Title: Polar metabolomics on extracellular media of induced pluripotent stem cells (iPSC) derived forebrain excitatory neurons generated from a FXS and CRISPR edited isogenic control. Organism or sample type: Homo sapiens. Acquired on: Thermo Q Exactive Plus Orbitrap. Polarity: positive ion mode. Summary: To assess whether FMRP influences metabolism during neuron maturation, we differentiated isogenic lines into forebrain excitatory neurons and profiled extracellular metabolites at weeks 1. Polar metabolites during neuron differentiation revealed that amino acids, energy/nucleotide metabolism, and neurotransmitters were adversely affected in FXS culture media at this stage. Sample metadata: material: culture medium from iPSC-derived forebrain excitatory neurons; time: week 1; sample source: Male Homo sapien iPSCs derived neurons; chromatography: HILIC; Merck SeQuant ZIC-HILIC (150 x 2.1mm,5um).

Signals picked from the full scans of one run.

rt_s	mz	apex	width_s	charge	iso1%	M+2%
359	143.073	2.7e5	14	-	-	-
359	158.096	2.2e5	56	-	-	-
359	200.164	1.9e5	26	-	-	-
359	109.064	1.7e5	10	-	-	-
359	153.102	1.6e5	42	-	-	-
359	117.057	1.5e5	11	-	-	-
359	121.084	1.5e5	26	-	-	-
359	195.080	7.8e4	17	-	-	-
361	130.065	3.4e5	26	-	-	-
361	710.274	3.3e5	7	-	-	-
361	781.248	2.6e5	9	-	-	-
361	155.118	2.6e5	42	-	-	-
361	91.055	2.4e5	40	-	-	-
361	133.084	1.6e5	10	-	-	-
361	775.234	1.6e5	6	-	-	-
361	115.054	1.0e5	13	-	-	-
361	204.088	6.9e4	22	-	-	-
362	98.072	4.6e5	11	-	-	-
362	188.077	4.5e5	10	-	-	-
362	172.116	2.9e5	53	-	-	-
362	302.114	2.7e5	16	-	-	-
362	188.082	2.5e5	10	-	-	-
362	159.076	1.8e5	11	-	-	-
362	214.099	1.6e5	20	-	-	-
362	244.129	1.5e5	11	-	-	-
362	803.230	1.3e5	9	-	-	-
362	481.143	1.2e5	13	-	-	-
362	164.092	1.1e5	16	-	-	-
362	188.097	1.1e5	6	-	-	-
362	188.046	9.0e4	10	-	-	-
362	400.244	7.9e4	36	-	-	-
364	190.078	2.9e5	7	-	-	-
364	223.075	2.0e5	39	-	-	-
364	148.097	1.8e5	45	-	-	-
364	118.082	1.3e5	11	-	-	-
364	202.108	1.2e5	30	-	-	-
364	148.043	1.1e5	23	-	-	-
364	487.147	1.0e5	7	-	-	-
364	365.207	9.6e4	36	-	-	-
364	226.118	8.2e4	17	-	-	-
364	128.107	8.0e4	14	-	-	-
364	97.040	7.0e4	23	-	-	-
365	543.150	2.1e5	10	-	-	-
365	754.237	1.2e5	7	-	-	-
365	157.134	1.1e5	20	-	-	-
365	389.131	8.8e4	9	-	-	-
365	180.138	4.5e4	12	-	-	-
367	494.157	2.2e5	13	-	-	-
367	367.150	1.9e5	16	-	-	-
367	213.123	1.3e5	47	-	-	-
367	168.149	1.3e5	32	-	-	-
367	138.055	1.2e5	19	-	-	-
367	418.112	1.1e5	17	-	-	-
367	168.113	8.2e4	33	-	-	-
367	105.074	6.7e4	37	-	-	-
367	106.053	5.9e4	27	-	-	-
367	115.050	5.7e4	27	-	-	-
367	197.128	5.1e4	16	-	-	-
368	406.167	1.5e5	29	-	-	-
368	175.087	1.5e5	37	-	-	-
368	158.154	1.4e5	40	-	-	-
368	121.040	1.2e5	13	-	-	-
368	172.097	9.1e4	27	-	-	-
368	210.134	8.5e4	27	-	-	-
368	112.112	8.3e4	16	-	-	-
368	164.082	6.1e4	26	-	-	-
368	513.209	5.9e4	10	-	-	-
368	183.113	5.3e4	16	-	-	-
368	83.086	5.1e4	7	-	-	-
368	104.037	5.0e4	14	-	-	-
368	193.108	4.6e4	10	-	-	-
369	249.061	3.8e5	16	1	18	16
369	122.071	2.0e5	42	-	-	-
369	149.082	1.2e5	27	-	-	-
369	369.216	1.1e5	20	-	-	-
369	187.108	9.1e4	19	-	-	-
369	237.196	8.8e4	37	-	-	-
369	217.061	7.0e4	29	-	-	-
369	428.149	6.4e4	22	-	-	-
369	149.071	6.1e4	23	-	-	-
369	201.160	5.7e4	19	-	-	-
369	100.051	5.3e4	23	-	-	-
369	582.273	4.6e4	20	-	-	-
369	225.123	4.0e4	13	-	-	-
371	115.087	3.9e5	17	-	-	-
371	99.056	1.9e5	47	-	-	-
371	101.071	1.5e5	35	-	-	-
371	122.081	1.1e5	27	-	-	-
371	184.072	8.1e4	19	-	-	-
371	284.197	5.2e4	22	-	-	-
371	195.113	5.2e4	19	-	-	-
371	245.149	5.1e4	13	-	-	-
372	126.066	1.5e5	35	-	-	-
372	372.319	1.3e5	46	-	-	-
372	139.123	1.1e5	39	-	-	-
372	313.176	7.6e4	42	-	-	-
372	234.149	7.5e4	30	-	-	-
372	123.067	6.6e4	22	-	-	-
372	244.092	5.6e4	13	-	-	-
372	165.113	4.2e4	14	-	-	-
374	112.051	3.0e5	20	-	-	-
374	157.076	2.9e5	30	-	-	-
374	145.134	2.7e5	46	-	-	-
374	130.123	2.5e5	50	-	-	-
374	183.092	2.5e5	30	-	-	-
374	86.061	2.4e5	37	-	-	-
374	140.082	1.8e5	46	-	-	-
374	114.066	1.5e5	43	-	-	-
374	143.082	1.5e5	47	-	-	-
374	186.124	1.2e5	39	-	-	-
374	137.065	1.1e5	27	-	-	-
374	212.106	1.1e5	13	-	-	-
374	145.076	1.1e5	32	-	-	-
374	163.098	1.1e5	37	-	-	-
374	203.082	9.6e4	30	-	-	-
374	232.040	9.5e4	33	-	-	-
374	151.098	8.8e4	22	-	-	-
374	175.098	6.0e4	25	-	-	-
374	155.081	5.9e4	25	-	-	-
374	147.092	5.8e4	22	-	-	-
374	167.118	5.5e4	26	-	-	-
374	196.097	5.2e4	13	-	-	-
374	142.098	5.0e4	25	-	-	-
374	200.128	4.5e4	19	-	-	-
374	165.139	4.0e4	17	-	-	-
374	323.062	4.0e4	12	-	-	-
375	169.076	4.0e5	32	-	-	-
375	144.982	3.9e5	37	-	-	-
375	110.072	3.3e5	39	-	-	-
375	113.071	2.7e5	37	-	-	-
375	190.051	2.5e5	36	-	-	-
375	206.025	2.2e5	47	-	-	-
375	136.087	1.7e5	36	-	-	-
375	173.071	1.6e5	32	-	-	-
375	137.082	1.5e5	37	-	-	-
375	216.066	1.5e5	20	-	-	-
375	89.079	1.5e5	35	-	-	-
375	135.092	1.4e5	27	-	-	-
375	266.074	1.3e5	13	-	-	-
375	241.154	1.3e5	35	-	-	-
375	121.076	1.2e5	32	-	-	-
375	125.038	1.1e5	30	-	-	-
375	87.056	9.7e4	25	-	-	-
375	126.055	8.9e4	25	-	-	-
375	126.103	7.2e4	23	-	-	-
375	215.081	6.1e4	25	-	-	-
375	165.102	5.8e4	27	-	-	-
377	124.041	8.6e4	29	-	-	-
377	128.082	8.2e4	33	-	-	-
377	137.107	6.7e4	22	-	-	-
377	134.118	4.9e4	19	-	-	-
377	166.065	4.9e4	16	-	-	-
377	176.066	4.3e4	7	-	-	-
378	169.097	9.2e4	35	-	-	-
378	158.986	7.6e4	26	-	-	-
378	330.061	5.9e4	19	-	-	-
378	186.944	5.4e4	9	-	-	-
378	150.066	4.5e4	12	-	-	-
378	122.007	4.5e4	12	-	-	-
378	235.090	3.9e4	6	-	-	-
378	132.056	3.9e4	14	-	-	-
380	128.954	4.5e5	13	-	-	-
380	156.991	1.8e5	49	-	-	-
380	405.199	9.6e4	19	-	-	-
380	157.988	6.2e4	23	-	-	-
380	270.217	5.4e4	22	-	-	-
380	149.060	4.3e4	16	-	-	-
380	329.064	4.3e4	13	-	-	-
380	144.928	4.2e4	13	-	-	-
380	137.984	4.2e4	9	-	-	-
380	181.097	4.0e4	19	-	-	-
380	166.975	4.0e4	9	-	-	-
380	180.113	3.4e4	10	-	-	-
381	97.076	4.6e5	23	-	-	-
381	74.061	1.8e5	39	-	-	-
381	145.097	1.5e5	46	-	-	-
381	150.077	1.1e5	19	-	-	-
381	141.051	9.7e4	26	-	-	-
381	168.077	9.0e4	26	-	-	-
381	129.139	6.5e4	30	-	-	-
381	239.149	6.1e4	19	-	-	-
381	142.123	6.0e4	23	-	-	-
381	212.033	5.6e4	16	-	-	-
381	82.014	5.1e4	22	-	-	-
381	139.098	4.9e4	22	-	-	-
381	169.142	4.6e4	12	-	-	-
381	171.055	4.4e4	12	-	-	-
381	185.128	3.8e4	16	-	-	-
383	162.112	3.6e5	16	-	-	-
383	109.076	2.4e5	63	-	-	-
383	202.180	2.0e5	37	-	-	-
383	146.980	2.0e5	46	-	-	-
383	85.077	1.2e5	45	-	-	-
383	179.093	8.6e4	26	-	-	-
383	148.087	8.5e4	27	-	-	-
383	146.118	7.8e4	25	-	-	-
383	213.160	6.4e4	30	-	-	-
383	89.108	5.9e4	22	-	-	-
383	161.071	5.0e4	20	-	-	-
383	416.373	5.0e4	20	-	-	-
383	220.056	4.2e4	12	-	-	-
383	165.077	4.1e4	7	-	-	-
384	294.599	4.6e5	16	2	24	-
384	130.086	4.6e5	27	-	-	-
384	123.055	3.5e5	35	-	-	-
384	186.112	2.5e5	22	-	-	-
384	220.040	1.8e5	16	-	-	-
384	146.081	1.5e5	33	-	-	-
384	76.076	1.3e5	50	-	-	-
384	220.133	1.2e5	32	-	-	-
384	212.105	1.0e5	10	-	-	-
384	152.082	9.0e4	27	-	-	-
384	221.074	8.2e4	9	-	-	-
384	167.082	6.1e4	14	-	-	-
384	295.597	5.7e4	12	-	-	-
384	91.095	5.0e4	22	-	-	-
384	180.138	4.7e4	9	-	-	-
384	138.091	4.2e4	23	-	-	-
385	588.190	4.1e5	16	1	27	-
385	115.123	3.8e5	33	-	-	-
385	168.138	2.7e5	39	-	-	-
385	228.086	1.3e5	13	-	-	-
385	141.066	1.3e5	32	-	-	-
385	129.066	1.2e5	33	-	-	-
385	161.096	9.7e4	19	-	-	-
385	110.060	8.5e4	29	-	-	-
385	185.071	7.2e4	20	-	-	-
385	202.043	6.6e4	14	-	-	-
385	126.092	6.3e4	27	-	-	-
385	236.149	5.9e4	10	-	-	-
385	156.138	4.5e4	14	-	-	-
387	199.087	1.4e5	26	-	-	-
387	117.103	1.1e5	37	-	-	-
387	138.066	1.1e5	30	-	-	-
387	383.217	8.4e4	35	-	-	-
387	134.071	7.5e4	27	-	-	-
387	261.030	7.3e4	35	-	-	-
387	155.093	6.5e4	19	-	-	-
387	167.093	6.4e4	27	-	-	-
387	131.082	5.7e4	19	-	-	-
387	152.071	5.3e4	20	-	-	-
387	137.071	5.2e4	16	-	-	-
388	232.118	3.7e5	32	1	18	-
388	222.116	3.5e5	17	-	-	-
388	174.039	2.3e5	14	-	-	-
388	152.057	2.3e5	14	-	-	-
388	102.092	1.5e5	46	-	-	-
388	279.159	1.3e5	45	-	-	-
388	141.102	1.3e5	30	-	-	-
388	154.097	9.5e4	29	-	-	-
388	166.098	8.9e4	36	-	-	-
388	285.148	8.6e4	9	-	-	-
388	179.118	7.2e4	35	-	-	-
388	138.103	6.7e4	26	-	-	-
388	280.121	6.7e4	12	-	-	-
388	261.121	6.0e4	27	-	-	-
388	174.055	5.9e4	23	-	-	-
390	156.077	3.5e5	40	-	-	-
390	144.102	2.4e5	50	-	-	-
390	198.080	1.8e5	43	-	-	-
390	96.045	8.6e4	27	-	-	-
390	180.102	8.6e4	33	-	-	-
390	131.061	7.9e4	36	-	-	-
390	189.123	7.6e4	30	-	-	-
390	175.119	7.4e4	14	-	-	-
390	147.055	6.3e4	25	-	-	-
391	245.161	2.2e5	16	-	-	-
391	313.067	1.9e5	11	-	-	-
391	336.120	1.5e5	16	-	-	-
391	121.032	1.3e5	11	-	-	-
391	127.050	1.3e5	16	-	-	-
391	151.098	1.0e5	19	-	-	-
391	121.094	8.9e4	7	-	-	-
391	177.113	5.8e4	30	-	-	-
393	314.138	4.4e5	14	1	15	-
393	118.070	2.5e5	10	-	-	-
393	125.108	1.9e5	46	-	-	-
393	320.143	1.9e5	14	-	-	-
393	154.053	1.6e5	10	-	-	-
393	260.113	1.2e5	16	-	-	-
394	298.161	3.6e5	13	-	-	-
394	374.213	3.1e5	14	1	30	-
394	293.080	2.2e5	10	-	-	-
394	195.121	1.5e5	46	-	-	-
394	222.097	1.4e5	11	-	-	-
394	171.109	9.4e4	11	-	-	-
394	188.128	9.3e4	23	-	-	-
394	396.195	8.6e4	11	-	-	-
394	434.155	8.5e4	10	-	-	-
394	313.124	8.1e4	6	-	-	-
394	198.112	7.9e4	40	-	-	-
395	76.095	4.3e5	13	-	-	-
395	238.086	3.0e5	17	-	-	-
395	278.123	2.8e5	16	-	-	-
395	222.108	2.3e5	20	-	-	-
395	221.092	1.3e5	22	-	-	-
395	250.093	1.1e5	39	-	-	-
395	301.111	1.1e5	16	-	-	-
395	198.124	8.2e4	20	-	-	-
395	169.134	8.1e4	30	-	-	-
397	96.081	3.5e5	17	-	-	-
397	72.075	3.0e5	11	-	-	-
397	100.076	2.6e5	20	-	-	-
397	356.218	2.3e5	14	-	-	-
397	72.077	1.8e5	11	-	-	-
397	72.061	1.7e5	16	-	-	-
397	256.059	1.6e5	7	-	-	-
397	72.071	1.3e5	10	-	-	-
397	500.296	1.1e5	16	-	-	-
397	315.062	9.2e4	14	-	-	-
397	210.113	8.4e4	32	-	-	-
397	271.129	7.1e4	7	-	-	-
398	257.147	3.4e5	24	-	-	-
398	188.092	3.1e5	13	-	-	-
398	72.062	2.1e5	9	-	-	-
398	330.116	1.4e5	17	-	-	-
398	171.117	9.3e4	9	-	-	-
400	196.058	2.3e5	16	-	-	-
400	72.088	1.8e5	9	-	-	-
400	343.122	1.4e5	7	-	-	-
401	217.155	1.3e5	11	-	-	-
401	277.191	1.3e5	14	-	-	-
403	218.040	4.3e5	19	-	-	-
403	102.128	1.6e5	49	-	-	-
405	354.169	4.5e5	21	-	-	-
405	406.126	2.8e5	7	-	-	-
405	287.053	2.4e5	19	-	-	-
407	79.042	4.2e5	37	-	-	-
407	390.148	4.1e5	13	-	-	-
407	182.092	2.7e5	16	-	-	-
407	499.207	2.6e5	13	-	-	-
407	365.105	1.7e5	13	-	-	-
410	309.035	3.3e5	16	-	-	-
410	240.588	3.3e5	16	-	-	-
410	297.079	3.2e5	13	-	-	-
410	251.054	2.0e5	36	-	-	-
410	91.030	1.7e5	121	-	-	-
410	252.048	1.4e5	43	-	-	-
411	294.130	3.9e5	17	-	-	-
411	483.230	3.3e5	11	-	-	-
411	246.095	2.3e5	13	-	-	-
411	403.115	1.7e5	10	-	-	-
411	450.154	1.7e5	10	-	-	-
413	327.158	4.4e5	30	-	-	-
413	226.045	2.9e5	21	-	-	-
413	115.465	2.5e5	17	-	-	-
414	74.079	3.1e5	16	-	-	-
414	385.147	2.3e5	13	-	-	-
415	371.123	4.5e5	16	-	-	-
415	236.072	2.7e5	31	-	-	-
415	220.093	2.5e5	17	-	-	-
415	116.681	2.1e5	9	-	-	-
417	434.177	3.2e5	13	-	-	-
417	130.123	2.7e5	79	-	-	-
417	119.079	2.5e5	20	-	-	-
417	142.086	2.4e5	13	-	-	-
417	479.184	1.2e5	11	-	-	-
418	501.165	2.1e5	11	-	-	-
420	188.101	3.7e5	14	-	-	-
420	95.050	2.6e5	13	-	-	-
420	184.060	2.1e5	13	-	-	-
421	219.111	2.0e5	11	-	-	-
421	133.105	2.0e5	78	-	-	-
421	429.201	9.5e4	9	-	-	-
423	473.165	4.4e5	17	-	-	-
423	435.219	9.9e4	7	-	-	-
424	143.082	2.4e5	14	-	-	-
424	84.045	2.3e5	19	-	-	-
424	200.103	1.9e5	13	-	-	-
424	461.139	1.1e5	9	-	-	-
425	89.071	1.0e5	16	-	-	-
425	119.084	8.4e4	100	-	-	-
425	169.076	8.4e4	20	-	-	-
425	232.040	7.6e4	20	-	-	-
425	197.129	6.3e4	23	-	-	-
427	86.060	1.8e5	10	-	-	-
427	203.223	1.2e5	16	-	-	-
427	365.105	1.1e5	14	-	-	-
427	120.091	9.6e4	75	-	-	-
427	167.093	5.7e4	43	-	-	-
428	144.982	3.8e5	13	-	-	-
428	344.133	1.4e5	14	-	-	-
428	366.116	7.2e4	10	-	-	-
428	150.091	5.2e4	13	-	-	-
430	85.077	9.3e4	85	-	-	-
430	190.123	6.9e4	17	-	-	-
430	172.112	6.2e4	52	-	-	-
430	139.988	5.2e4	14	-	-	-
430	198.124	4.3e4	23	-	-	-
431	97.992	3.7e5	30	-	-	-
431	162.133	2.2e5	9	-	-	-
431	146.980	1.8e5	17	-	-	-
431	162.124	1.4e5	13	-	-	-
431	124.041	1.3e5	13	-	-	-
431	333.169	1.3e5	10	-	-	-
431	222.112	9.9e4	20	-	-	-
431	162.093	9.6e4	10	-	-	-
431	153.139	6.8e4	13	-	-	-
431	107.049	6.2e4	20	-	-	-
431	212.033	5.1e4	10	-	-	-
